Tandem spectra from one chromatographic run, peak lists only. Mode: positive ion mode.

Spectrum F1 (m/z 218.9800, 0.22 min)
strong (>30%): 218.9838
medium (5-30%): 84.9599 190.9887 200.9730
weak (<5%): 134.9989 159.0506 162.9937 172.9780 177.0608 191.9901 194.9728 201.9738

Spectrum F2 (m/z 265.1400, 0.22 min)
strong (>30%): 112.8958 122.0714
medium (5-30%): 122.9245 144.0479 200.9729 218.9837 219.9847 220.0551 237.0287 237.0806

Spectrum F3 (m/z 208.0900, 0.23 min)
strong (>30%): 122.9245 124.9227 185.0134
medium (5-30%): 123.9280 166.0017 167.0032 167.9988 184.0120 186.0094 190.0190 191.0155
weak (<5%): 165.9671

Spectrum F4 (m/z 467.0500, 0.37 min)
strong (>30%): 216.9784 335.0061
medium (5-30%): 198.9669 257.0765 336.0061
weak (<5%): 211.0714

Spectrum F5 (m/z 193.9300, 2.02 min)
strong (>30%): 58.0656 135.0441 188.9247 193.9302
medium (5-30%): 170.9142
weak (<5%): 84.9598

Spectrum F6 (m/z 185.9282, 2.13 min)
strong (>30%): 55.9349 84.9599 185.9291
medium (5-30%): 183.9993

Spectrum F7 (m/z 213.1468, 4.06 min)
strong (>30%): 213.1445
medium (5-30%): 88.0758 129.0481 131.9301 145.0430 149.9404 195.1315
weak (<5%): 55.9350 78.9154 84.9599 148.9682 183.9127 197.1103

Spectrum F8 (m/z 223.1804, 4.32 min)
strong (>30%): 176.9800 199.9973 223.1806
medium (5-30%): 84.9600 141.9588 200.0154
weak (<5%): 93.1268 118.8728 153.9261 189.0167

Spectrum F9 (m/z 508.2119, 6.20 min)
strong (>30%): 213.9563 269.9822
medium (5-30%): 52.9151 80.8838 104.1069 226.9397 250.9359 420.2374 448.9118 496.5873

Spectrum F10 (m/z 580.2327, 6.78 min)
strong (>30%): 184.0734 227.9356 283.9616
medium (5-30%): 86.0965 185.0776 271.9830
weak (<5%): 124.9995 273.9796

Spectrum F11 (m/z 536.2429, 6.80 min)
strong (>30%): 213.9563 269.9827
medium (5-30%): 195.9457 226.9405
weak (<5%): 251.9717

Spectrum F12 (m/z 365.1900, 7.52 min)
strong (>30%): 281.1194 301.1457 319.1575
medium (5-30%): 279.1034 283.1354 299.1309 302.1485

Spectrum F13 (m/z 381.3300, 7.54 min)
strong (>30%): 381.3296
medium (5-30%): 129.0480 145.0430
weak (<5%): 102.9127 126.0547 188.8545 264.1543

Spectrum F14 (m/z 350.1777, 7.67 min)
strong (>30%): 307.1351 309.1506 327.1615
medium (5-30%): 72.9374 305.1194 308.1344 310.1538 328.1652 350.1791
weak (<5%): 325.1473

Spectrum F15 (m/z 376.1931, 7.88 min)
strong (>30%): 335.1666
medium (5-30%): 331.1356 333.1508 336.1698

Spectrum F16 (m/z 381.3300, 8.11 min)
strong (>30%): 381.3295
medium (5-30%): 129.0480 139.1089 145.0431 229.1982 280.1485

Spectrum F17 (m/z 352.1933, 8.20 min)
strong (>30%): 309.1511 329.1770
medium (5-30%): 72.9374 90.9475 307.1351 311.1669 327.1622 330.1819 347.1886 352.1923

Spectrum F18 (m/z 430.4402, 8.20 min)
strong (>30%): 430.4408
medium (5-30%): 311.2937
weak (<5%): 184.0735 188.8698 255.7440

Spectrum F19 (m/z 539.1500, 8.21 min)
strong (>30%): 457.0964 475.1075
medium (5-30%): 208.8855 217.7964 307.1366 309.1508 329.1776 389.8546 419.1184 476.1137 493.1180

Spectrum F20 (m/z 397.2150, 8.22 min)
strong (>30%): 118.9671 160.9907 175.0063 176.9854 179.0009 187.0066 191.0014 315.1616 333.1728 351.1834
medium (5-30%): 118.9798 132.9960 141.9585 141.9962 144.9955 147.0112 159.0116 169.0323 172.9906 174.9911 177.0061 183.0474 189.0063 189.0220 193.0171 197.0629 201.0222 205.0160 211.0796 219.0333 314.1696 332.1820 334.1744 356.1888 369.1983
weak (<5%): 90.9475

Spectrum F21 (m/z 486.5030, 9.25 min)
strong (>30%): 486.5037
medium (5-30%): 263.0837 319.1462 375.2087 431.2701
weak (<5%): 57.0703 71.9379 93.0673 95.0927 345.8186

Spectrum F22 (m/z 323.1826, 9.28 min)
strong (>30%): 323.1826
medium (5-30%): 59.9498 69.0157 69.0702 69.9611 149.0574 163.0717 164.0802 177.0887 205.1209 207.0635 219.1363 221.0773 235.1319 276.8168 290.2946

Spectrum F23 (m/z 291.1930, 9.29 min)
strong (>30%): 291.1927
medium (5-30%): 85.0645 93.0740 269.0571
weak (<5%): 162.0559

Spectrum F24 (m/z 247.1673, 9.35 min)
strong (>30%): 124.0871 225.0430

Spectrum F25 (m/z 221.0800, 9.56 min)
strong (>30%): 73.0471 91.0576 221.0839
medium (5-30%): 95.0493 156.9701 176.8162

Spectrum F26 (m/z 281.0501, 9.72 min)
strong (>30%): 266.9990 281.0515
medium (5-30%): 57.9455 81.0700 91.0575 108.0361 224.2471

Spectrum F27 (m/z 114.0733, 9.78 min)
strong (>30%): 73.0471 91.0574
medium (5-30%): 57.9354 72.9374 73.9299 114.0736
weak (<5%): 90.9477

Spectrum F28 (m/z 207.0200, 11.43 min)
strong (>30%): 115.9641
medium (5-30%): 116.9722 133.9748 156.9911 165.9908 184.0015

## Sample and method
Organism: Mus musculus
MS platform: Q Exactive
Study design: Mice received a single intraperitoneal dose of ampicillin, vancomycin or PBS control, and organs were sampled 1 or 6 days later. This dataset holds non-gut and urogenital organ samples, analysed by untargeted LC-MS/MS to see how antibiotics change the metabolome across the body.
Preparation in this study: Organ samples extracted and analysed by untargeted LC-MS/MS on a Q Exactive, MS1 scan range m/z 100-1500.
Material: heart
Sex: female
Dataset: ABX 3D Mouse Plates 22-28
